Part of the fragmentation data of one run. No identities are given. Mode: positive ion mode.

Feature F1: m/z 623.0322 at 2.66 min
    125.993 : 44
    204.977 : 43
    245.937 : 46
    269.939 : 51
    287.951 : 57
    289.945 : 74
    291.942 : 67
    329.958 : 36
    331.955 : 126
    333.947 : 45
    339.138 : 78
    349.969 : 34
    351.959 : 107
    353.954 : 53
    373.961 : 52
    391.948 : 36
    391.978 : 36
    393.971 : 260
    395.958 : 47
    411.983 : 37
    413.978 : 143
    414.971 : 34
    415.971 : 131
    416.959 : 40
    455.987 : 233
    457.979 : 51
    475.996 : 250
    477.989 : 378
    478.988 : 69
    540.006 : 999
    541.011 : 161
    558.015 : 345
    559.022 : 50
    623.032 : 991

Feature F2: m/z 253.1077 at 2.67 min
    105.072 : 55
    117.066 : 26
    119.084 : 70
    121.067 : 23
    128.066 : 20
    129.071 : 21
    133.066 : 47
    133.102 : 33
    145.068 : 20
    146.067 : 22
    147.083 : 169
    148.081 : 38
    150.093 : 25
    161.097 : 999
    162.099 : 145
    171.086 : 24
    174.061 : 21
    174.093 : 24
    176.074 : 84
    177.071 : 22
    189.093 : 460
    190.095 : 120
    191.059 : 20
    193.090 : 22
    203.057 : 20
    217.075 : 28
    218.087 : 37

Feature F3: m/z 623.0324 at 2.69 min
    125.993 : 33
    269.934 : 47
    287.945 : 35
    289.940 : 58
    290.931 : 51
    291.939 : 43
    292.922 : 37
    309.954 : 38
    311.948 : 39
    329.960 : 33
    331.955 : 137
    333.946 : 49
    339.141 : 168
    340.142 : 42
    351.962 : 110
    353.954 : 47
    373.967 : 51
    391.974 : 30
    393.972 : 253
    395.964 : 35
    413.978 : 143
    415.971 : 117
    416.966 : 36
    455.987 : 197
    457.982 : 76
    475.994 : 250
    477.990 : 402
    478.989 : 43
    540.006 : 999
    541.007 : 102
    558.017 : 309
    559.018 : 36
    623.034 : 798

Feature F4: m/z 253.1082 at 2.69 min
    105.072 : 41
    119.087 : 111
    120.084 : 20
    128.063 : 24
    129.070 : 39
    133.066 : 27
    143.088 : 51
    145.102 : 23
    147.083 : 110
    148.077 : 24
    161.098 : 999
    162.100 : 123
    171.080 : 68
    176.073 : 47
    189.091 : 365
    190.096 : 84
    192.105 : 29

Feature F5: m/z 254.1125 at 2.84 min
    97.054 : 55
    105.070 : 133
    117.069 : 66
    119.085 : 143
    120.077 : 76
    121.069 : 114
    128.063 : 71
    131.083 : 105
    133.070 : 65
    133.099 : 166
    134.109 : 56
    138.094 : 147
    144.097 : 67
    147.079 : 208
    147.116 : 112
    148.044 : 128
    148.080 : 207
    150.105 : 56
    157.061 : 91
    161.099 : 357
    162.099 : 124
    166.047 : 54
    175.071 : 95
    175.102 : 177
    176.015 : 63
    176.071 : 999
    177.051 : 130
    177.079 : 237
    189.072 : 99
    189.093 : 219
    190.092 : 98
    193.097 : 140
    193.120 : 82
    194.084 : 112
    209.073 : 73
    217.122 : 85

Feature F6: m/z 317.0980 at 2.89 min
    95.043 : 89
    109.067 : 82
    111.052 : 51
    121.094 : 56
    123.083 : 77
    151.078 : 999
    152.081 : 89
    158.962 : 48
    172.035 : 87
    173.066 : 48
    180.100 : 55
    189.114 : 65
    190.052 : 88
    191.095 : 55
    193.086 : 486
    194.087 : 50
    201.068 : 85
    215.042 : 49
    219.064 : 69
    221.063 : 49
    231.048 : 106
    249.063 : 97
    250.053 : 72
    258.129 : 50
    317.096 : 83

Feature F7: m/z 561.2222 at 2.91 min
    213.045 : 101
    231.055 : 438
    232.055 : 34
    249.065 : 999
    250.064 : 53
    254.070 : 23
    272.080 : 27
    307.111 : 30
    387.131 : 632
    388.131 : 112
    389.135 : 23

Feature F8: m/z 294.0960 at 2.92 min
    105.068 : 127
    119.087 : 201
    128.062 : 142
    129.073 : 282
    133.067 : 189
    135.084 : 104
    141.072 : 166
    142.080 : 106
    143.048 : 117
    143.087 : 507
    145.106 : 142
    147.083 : 187
    155.088 : 129
    157.067 : 158
    157.096 : 168
    161.068 : 159
    161.097 : 227
    163.079 : 319
    167.085 : 211
    169.062 : 140
    170.100 : 106
    171.084 : 988
    172.086 : 159
    181.069 : 123
    185.096 : 999
    186.101 : 112
    189.092 : 299
    191.072 : 128
    199.071 : 212
    213.089 : 729
    214.087 : 136
    217.091 : 361
    231.100 : 462
    234.032 : 110
    241.082 : 190
    279.122 : 102

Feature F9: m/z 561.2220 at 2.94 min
    213.044 : 93
    231.054 : 415
    232.057 : 28
    249.065 : 999
    250.069 : 112
    254.069 : 22
    272.077 : 23
    387.131 : 635
    388.135 : 131
    389.132 : 25
    405.140 : 22

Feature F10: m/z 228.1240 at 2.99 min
    95.050 : 139
    103.058 : 36
    105.005 : 56
    105.041 : 30
    105.070 : 40
    107.049 : 247
    107.089 : 72
    115.056 : 66
    117.076 : 56
    121.067 : 161
    122.061 : 327
    123.046 : 999
    124.047 : 131
    130.071 : 30
    131.045 : 42
    133.053 : 41
    135.080 : 243
    136.088 : 68
    140.070 : 71
    145.069 : 58
    146.078 : 37
    147.080 : 55
    149.052 : 43
    151.042 : 55
    156.069 : 30
    157.016 : 30
    163.076 : 141
    164.068 : 36
    167.037 : 33
    167.071 : 56
    168.060 : 45
    185.073 : 190
    193.046 : 56
    195.029 : 32
    213.027 : 82
    213.065 : 279

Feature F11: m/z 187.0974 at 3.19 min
    95.030 : 75
    95.087 : 724
    96.091 : 83
    99.085 : 60
    103.046 : 61
    105.075 : 392
    107.052 : 97
    113.066 : 49
    115.062 : 56
    119.056 : 78
    123.080 : 999
    124.083 : 135
    125.057 : 115
    130.064 : 51
    131.982 : 53
    143.083 : 47
    151.005 : 47
    151.080 : 110
    159.085 : 52
    161.095 : 51

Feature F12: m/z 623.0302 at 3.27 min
    125.991 : 38
    245.935 : 42
    269.940 : 64
    289.943 : 57
    291.933 : 38
    292.920 : 40
    311.949 : 34
    329.962 : 37
    331.954 : 124
    333.949 : 41
    351.961 : 69
    352.941 : 46
    353.957 : 70
    391.975 : 40
    393.972 : 275
    395.965 : 50
    411.978 : 39
    413.973 : 116
    415.972 : 143
    455.986 : 177
    457.977 : 44
    475.997 : 192
    476.994 : 33
    477.989 : 413
    478.982 : 42
    540.007 : 994
    541.007 : 159
    558.014 : 346
    623.032 : 999

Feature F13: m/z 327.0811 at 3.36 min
    96.081 : 52
    105.074 : 113
    112.057 : 50
    122.059 : 60
    138.095 : 73
    152.066 : 444
    153.062 : 362
    163.061 : 75
    168.054 : 64
    169.065 : 100
    171.082 : 86
    175.010 : 79
    177.097 : 65
    186.101 : 49
    199.064 : 68
    204.083 : 53
    206.094 : 72
    208.082 : 51
    213.076 : 116
    215.027 : 303
    227.091 : 94
    228.095 : 169
    229.099 : 126
    230.076 : 66
    233.039 : 781
    233.997 : 58
    234.032 : 95
    237.067 : 70
    251.044 : 505
    252.054 : 71
    263.125 : 75
    265.108 : 64
    279.076 : 49
    307.095 : 64
    309.073 : 77
    327.079 : 999

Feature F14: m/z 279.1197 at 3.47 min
    96.023 : 60
    98.062 : 47
    107.027 : 56
    107.056 : 77
    121.017 : 55
    121.065 : 130
    121.101 : 91
    131.079 : 51
    148.082 : 64
    149.025 : 999
    150.029 : 70
    155.070 : 48
    157.071 : 77
    159.092 : 52
    167.034 : 48
    175.057 : 56
    176.072 : 57
    181.106 : 58
    188.074 : 65
    189.053 : 54
    189.096 : 87
    191.086 : 58
    199.113 : 68
    204.039 : 70
    213.075 : 79
    215.062 : 66
    217.090 : 54
    219.067 : 78
    229.080 : 51
    231.091 : 151
    233.129 : 141
    240.027 : 51
    257.078 : 122
    261.113 : 93
    277.118 : 63
    279.118 : 92

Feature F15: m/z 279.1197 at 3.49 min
    117.069 : 78
    121.037 : 180
    121.065 : 241
    134.066 : 53
    135.039 : 51
    135.079 : 70
    146.077 : 55
    149.023 : 999
    150.017 : 61
    157.106 : 71
    168.043 : 53
    170.972 : 51
    171.109 : 74
    173.136 : 60
    179.110 : 51
    186.097 : 71
    191.093 : 114
    195.068 : 75
    199.113 : 104
    204.092 : 101
    213.068 : 94
    214.088 : 52
    217.114 : 100
    218.066 : 71
    219.123 : 52
    223.103 : 67
    229.047 : 131
    229.073 : 82
    231.049 : 50
    231.092 : 157
    257.048 : 93
    261.114 : 50

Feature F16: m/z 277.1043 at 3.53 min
    105.035 : 56
    109.103 : 193
    116.069 : 52
    119.087 : 71
    129.075 : 95
    131.083 : 72
    134.100 : 55
    137.104 : 79
    140.070 : 55
    143.088 : 83
    145.042 : 104
    146.109 : 60
    149.024 : 999
    157.058 : 68
    161.054 : 63
    163.077 : 52
    165.062 : 63
    169.099 : 60
    181.098 : 59
    187.113 : 58
    188.111 : 53
    199.120 : 65
    203.104 : 54
    207.117 : 68
    213.085 : 54
    217.111 : 59
    218.108 : 87
    233.044 : 53
    238.065 : 54
    240.098 : 53
    252.021 : 75
    259.108 : 53
    267.074 : 61

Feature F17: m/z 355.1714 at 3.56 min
    133.031 : 32
    141.072 : 34
    155.086 : 42
    171.108 : 38
    173.098 : 34
    176.076 : 43
    187.082 : 50
    194.117 : 42
    195.110 : 49
    196.074 : 37
    199.065 : 35
    201.062 : 35
    208.132 : 34
    209.088 : 50
    211.001 : 34
    211.105 : 41
    223.083 : 37
    229.066 : 55
    263.062 : 33
    263.092 : 34
    269.050 : 33
    295.111 : 36
    300.076 : 32
    311.178 : 115
    353.159 : 59
    355.173 : 999

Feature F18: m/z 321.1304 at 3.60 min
    95.088 : 104
    105.057 : 39
    119.057 : 39
    119.087 : 248
    129.072 : 43
    137.096 : 294
    138.046 : 45
    138.103 : 57
    143.083 : 54
    145.017 : 40
    147.084 : 123
    148.088 : 40
    155.108 : 38
    165.093 : 139
    177.056 : 42
    189.010 : 102
    195.062 : 105
    203.097 : 43
    207.030 : 36
    213.081 : 353
    229.084 : 39
    231.089 : 999
    232.092 : 95
    233.094 : 44
    235.090 : 54
    239.061 : 131
    249.077 : 42
    249.102 : 44
    254.113 : 56
    255.106 : 39
    257.067 : 303
    258.062 : 48
    275.078 : 445
    303.113 : 45
    319.142 : 36
    321.127 : 383

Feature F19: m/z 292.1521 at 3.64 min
    116.060 : 67
    117.075 : 93
    121.061 : 57
    123.082 : 58
    123.121 : 59
    128.062 : 55
    129.071 : 62
    135.061 : 112
    146.071 : 52
    146.102 : 77
    147.108 : 55
    149.098 : 54
    155.070 : 53
    161.064 : 53
    164.108 : 109
    174.105 : 53
    176.982 : 75
    177.063 : 58
    179.055 : 65
    181.096 : 60
    186.085 : 55
    190.040 : 52
    190.084 : 77
    203.123 : 57
    232.051 : 66
    232.093 : 778
    233.099 : 206
    234.056 : 66
    250.113 : 68
    273.107 : 145
    274.095 : 59
    292.152 : 999

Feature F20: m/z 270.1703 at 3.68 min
    107.051 : 87
    110.060 : 131
    119.092 : 219
    121.055 : 62
    122.096 : 80
    129.054 : 70
    131.078 : 118
    133.078 : 83
    135.084 : 76
    136.118 : 208
    137.065 : 70
    137.082 : 77
    145.107 : 66
    146.096 : 283
    147.088 : 168
    148.083 : 67
    149.097 : 112
    150.095 : 223
    151.075 : 135
    163.082 : 84
    164.108 : 999
    165.109 : 237
    169.068 : 74
    174.078 : 84
    175.087 : 87
    180.083 : 61
    181.049 : 62
    182.117 : 362
    183.114 : 101
    190.081 : 63
    192.104 : 301
    193.108 : 95
    204.107 : 115
    210.111 : 342
    211.121 : 83
    231.088 : 88

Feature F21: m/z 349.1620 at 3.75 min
    99.046 : 574
    107.049 : 441
    109.068 : 361
    119.057 : 383
    123.058 : 446
    131.092 : 377
    140.070 : 999
    151.151 : 356
    161.137 : 638
    175.108 : 383
    179.081 : 415
    179.140 : 372
    191.088 : 377
    207.092 : 436
    207.131 : 452
    211.061 : 409
    229.089 : 399
    243.941 : 377
    255.098 : 361
    259.078 : 377
    272.136 : 377
    273.052 : 430
    275.019 : 462
    302.127 : 415
    305.172 : 356
    309.094 : 505
    315.137 : 356

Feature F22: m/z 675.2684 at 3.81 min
    207.069 : 45
    225.080 : 123
    243.091 : 457
    244.095 : 51
    251.059 : 195
    252.064 : 20
    257.077 : 82
    269.070 : 999
    270.075 : 128
    287.080 : 457
    288.084 : 43
    292.082 : 24
    349.163 : 24
    463.163 : 686
    464.165 : 160
    465.167 : 38

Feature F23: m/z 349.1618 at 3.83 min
    105.076 : 37
    111.047 : 42
    117.067 : 23
    120.087 : 31
    133.071 : 29
    133.096 : 35
    135.082 : 23
    136.091 : 30
    140.067 : 130
    143.106 : 24
    147.121 : 30
    154.048 : 29
    155.093 : 45
    171.116 : 44
    180.075 : 24
    187.122 : 23
    189.124 : 25
    198.988 : 26
    207.067 : 24
    210.102 : 23
    224.105 : 22
    225.137 : 22
    227.054 : 27
    228.101 : 24
    243.084 : 24
    249.104 : 32
    291.153 : 22
    347.185 : 59
    349.163 : 999

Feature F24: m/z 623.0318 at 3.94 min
    204.979 : 37
    245.940 : 43
    248.977 : 36
    269.932 : 35
    274.932 : 43
    287.949 : 32
    289.945 : 81
    290.931 : 51
    291.942 : 47
    329.962 : 67
    331.954 : 127
    333.947 : 39
    351.957 : 110
    352.943 : 36
    353.951 : 37
    366.107 : 60
    373.966 : 58
    391.975 : 38
    393.972 : 284
    395.967 : 33
    410.095 : 123
    413.976 : 167
    415.970 : 165
    416.958 : 40
    455.986 : 188
    457.984 : 67
    475.994 : 232
    477.988 : 363
    478.986 : 59
    494.010 : 35
    540.005 : 999
    541.006 : 116
    542.012 : 37
    558.016 : 330
    559.028 : 53
    623.033 : 884

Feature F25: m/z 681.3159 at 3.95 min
    227.097 : 36
    243.091 : 48
    245.111 : 146
    246.112 : 29
    253.076 : 95
    254.080 : 24
    257.077 : 160
    259.091 : 86
    269.072 : 183
    270.076 : 23
    271.085 : 490
    272.087 : 72
    287.078 : 68
    289.022 : 31
    289.095 : 999
    290.102 : 120
    291.099 : 31
    294.101 : 33
    312.113 : 33
    465.175 : 175
    466.177 : 48
    467.194 : 754
    468.201 : 176
    469.193 : 41
    485.208 : 22

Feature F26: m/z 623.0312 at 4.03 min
    269.938 : 41
    287.951 : 46
    289.946 : 71
    290.925 : 45
    291.931 : 44
    329.959 : 38
    331.952 : 126
    333.947 : 51
    351.961 : 107
    352.944 : 45
    353.956 : 58
    373.967 : 45
    391.976 : 35
    393.970 : 206
    395.968 : 57
    411.983 : 37
    413.976 : 144
    415.972 : 131
    416.965 : 39
    455.986 : 237
    457.987 : 58
    475.990 : 248
    477.986 : 448
    478.988 : 75
    540.006 : 999
    541.008 : 120
    558.016 : 288
    559.008 : 42
    623.031 : 961

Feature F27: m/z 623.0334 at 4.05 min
    125.993 : 42
    204.973 : 35
    269.938 : 43
    287.951 : 40
    289.944 : 92
    290.928 : 66
    291.943 : 50
    311.953 : 47
    331.955 : 136
    333.951 : 53
    336.948 : 36
    351.962 : 60
    353.958 : 35
    371.972 : 37
    393.972 : 243
    395.968 : 51
    413.977 : 146
    415.973 : 137
    455.989 : 184
    457.989 : 37
    475.991 : 186
    477.987 : 369
    478.995 : 54
    540.006 : 939
    541.009 : 138
    558.014 : 252
    559.021 : 40
    623.033 : 999

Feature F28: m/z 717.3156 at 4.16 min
    239.094 : 47
    257.106 : 183
    259.121 : 43
    265.075 : 281
    266.079 : 37
    271.091 : 126
    272.095 : 39
    273.107 : 42
    283.085 : 999
    284.087 : 114
    285.098 : 28
    301.096 : 191
    302.090 : 30
    303.110 : 83
    306.100 : 39
    491.192 : 298
    492.199 : 90
    493.206 : 218
    494.211 : 50

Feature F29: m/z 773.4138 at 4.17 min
    101.064 : 74
    229.150 : 197
    251.181 : 456
    252.184 : 112
    261.079 : 70
    265.080 : 83
    269.191 : 96
    271.093 : 155
    279.091 : 93
    283.086 : 86
    287.197 : 184
    303.096 : 96
    315.116 : 94
    317.133 : 148
    319.086 : 112
    321.095 : 245
    325.107 : 173
    337.091 : 188
    337.135 : 93
    339.113 : 300
    377.226 : 83
    377.286 : 196
    383.290 : 119
    395.291 : 643
    396.299 : 181
    413.266 : 142
    413.306 : 477
    414.312 : 132
    431.315 : 999
    432.280 : 101
    432.320 : 308
    449.265 : 77
    449.325 : 605
    450.335 : 216
    545.244 : 107
    547.219 : 145

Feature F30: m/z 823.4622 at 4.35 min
    159.103 : 31
    253.196 : 38
    379.296 : 32
    397.309 : 99
    398.314 : 35
    415.319 : 971
    416.324 : 301
    417.326 : 46
    433.330 : 999
    434.334 : 296
    435.336 : 50
    451.340 : 156
    452.344 : 44
    469.352 : 131
    470.353 : 38
    495.276 : 112
    496.278 : 36
    513.288 : 208
    514.289 : 57
    531.298 : 131
    532.302 : 43
    549.308 : 97
    550.311 : 27
    587.258 : 20

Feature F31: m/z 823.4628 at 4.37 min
    159.102 : 37
    253.194 : 28
    379.300 : 33
    397.308 : 112
    398.311 : 31
    415.320 : 999
    416.323 : 305
    417.327 : 48
    433.330 : 961
    434.335 : 292
    435.336 : 42
    451.342 : 149
    452.347 : 54
    469.351 : 148
    470.355 : 40
    495.277 : 109
    496.280 : 33
    513.286 : 192
    514.292 : 57
    531.299 : 124
    532.303 : 39
    549.309 : 86
    550.313 : 22
    587.259 : 73

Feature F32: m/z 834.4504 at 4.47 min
    353.127 : 74
    354.135 : 33
    397.303 : 75
    415.319 : 460
    416.328 : 151
    433.260 : 56
    433.331 : 461
    434.333 : 97
    451.338 : 80
    452.318 : 45
    469.350 : 98
    473.325 : 238
    474.284 : 34
    474.326 : 133
    491.233 : 32
    491.332 : 395
    492.300 : 81
    492.338 : 153
    495.273 : 98
    513.294 : 69
    549.310 : 69
    553.249 : 32
    571.235 : 41
    571.299 : 154
    572.288 : 54
    587.208 : 49
    587.251 : 77
    588.263 : 64
    590.262 : 34
    593.125 : 68
    593.276 : 999
    594.275 : 340
    595.274 : 120
    596.259 : 50
    733.446 : 39
    734.449 : 38

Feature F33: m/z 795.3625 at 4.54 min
    247.100 : 32
    265.111 : 164
    266.118 : 23
    283.122 : 276
    284.125 : 40
    291.090 : 650
    292.094 : 112
    297.108 : 36
    309.101 : 999
    310.104 : 155
    311.102 : 30
    327.110 : 53
    332.116 : 38
    543.225 : 532
    544.230 : 170
    545.233 : 38

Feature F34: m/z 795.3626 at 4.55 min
    247.101 : 31
    265.111 : 158
    283.122 : 272
    284.125 : 39
    291.090 : 569
    292.094 : 98
    297.106 : 44
    309.101 : 999
    310.105 : 152
    311.103 : 27
    327.113 : 57
    332.116 : 44
    543.225 : 411
    544.230 : 123
    545.230 : 33

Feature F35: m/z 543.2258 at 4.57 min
    117.073 : 33
    159.116 : 25
    191.084 : 79
    192.093 : 22
    195.036 : 34
    201.044 : 22
    209.044 : 32
    213.043 : 23
    227.060 : 53
    231.069 : 25
    241.071 : 30
    247.101 : 152
    248.091 : 24
    249.077 : 26
    263.094 : 28
    265.113 : 742
    266.115 : 87
    267.092 : 53
    268.088 : 31
    275.130 : 94
    276.120 : 42
    283.122 : 999
    284.123 : 114
    285.128 : 32
    291.090 : 324
    292.094 : 47
    297.092 : 27
    299.132 : 24
    306.135 : 27
    307.138 : 28
    309.098 : 430
    310.109 : 57
    327.080 : 27
    327.112 : 63
    332.117 : 28
    543.218 : 29

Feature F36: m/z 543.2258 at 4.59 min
    159.114 : 41
    191.082 : 328
    192.076 : 58
    215.052 : 46
    227.061 : 71
    229.078 : 48
    233.094 : 40
    247.099 : 226
    265.044 : 40
    265.113 : 863
    266.116 : 127
    267.082 : 53
    267.112 : 51
    275.125 : 74
    283.122 : 999
    284.125 : 183
    285.122 : 46
    288.133 : 93
    291.090 : 639
    292.077 : 46
    292.099 : 75
    297.117 : 41
    301.141 : 44
    302.155 : 50
    302.176 : 67
    306.139 : 47
    307.129 : 135
    309.033 : 43
    309.102 : 693
    310.106 : 88
    311.108 : 58
    325.140 : 47
    327.116 : 46
    444.316 : 41
    461.328 : 80
    462.332 : 47

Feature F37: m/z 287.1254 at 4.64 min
    105.004 : 50
    105.073 : 59
    109.069 : 60
    117.073 : 47
    119.090 : 56
    123.117 : 54
    133.065 : 72
    148.123 : 45
    149.057 : 47
    149.129 : 83
    150.097 : 49
    162.981 : 45
    173.052 : 57
    179.089 : 87
    183.108 : 104
    187.045 : 46
    191.088 : 97
    197.119 : 51
    202.051 : 45
    205.042 : 50
    219.144 : 61
    222.045 : 46
    224.161 : 52
    238.038 : 49
    241.031 : 47
    272.081 : 57
    281.094 : 53
    287.124 : 999

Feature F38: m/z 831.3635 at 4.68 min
    259.101 : 54
    277.112 : 244
    278.115 : 38
    295.122 : 327
    296.125 : 51
    303.090 : 766
    304.094 : 121
    305.094 : 21
    309.106 : 27
    321.101 : 999
    322.105 : 155
    323.103 : 26
    339.111 : 38
    344.116 : 30
    567.225 : 490
    568.229 : 164
    569.231 : 45

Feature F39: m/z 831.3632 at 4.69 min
    259.102 : 57
    277.112 : 299
    278.116 : 36
    295.122 : 363
    296.126 : 52
    303.090 : 759
    304.095 : 123
    305.094 : 21
    309.107 : 53
    321.101 : 999
    322.104 : 146
    323.104 : 24
    339.112 : 38
    344.115 : 35
    567.225 : 432
    568.227 : 128
    569.232 : 32

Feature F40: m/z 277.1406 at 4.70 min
    105.044 : 56
    117.069 : 99
    119.089 : 61
    131.090 : 100
    141.068 : 87
    148.998 : 129
    149.026 : 999
    158.060 : 70
    166.087 : 60
    169.105 : 88
    173.140 : 63
    187.027 : 57
    187.117 : 86
    197.140 : 75
    201.045 : 101
    203.091 : 107
    207.101 : 89
    210.048 : 55
    219.114 : 98
    233.128 : 69
    251.070 : 97
    275.168 : 65
    275.240 : 62
    277.140 : 113

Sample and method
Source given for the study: animalia
Acquired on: maXis
Preparation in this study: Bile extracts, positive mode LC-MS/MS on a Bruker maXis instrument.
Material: bile
Method: positive mode LC-MS/MS, maXis
Project: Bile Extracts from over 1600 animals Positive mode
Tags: Bile Acids, Animals, Bile Salts
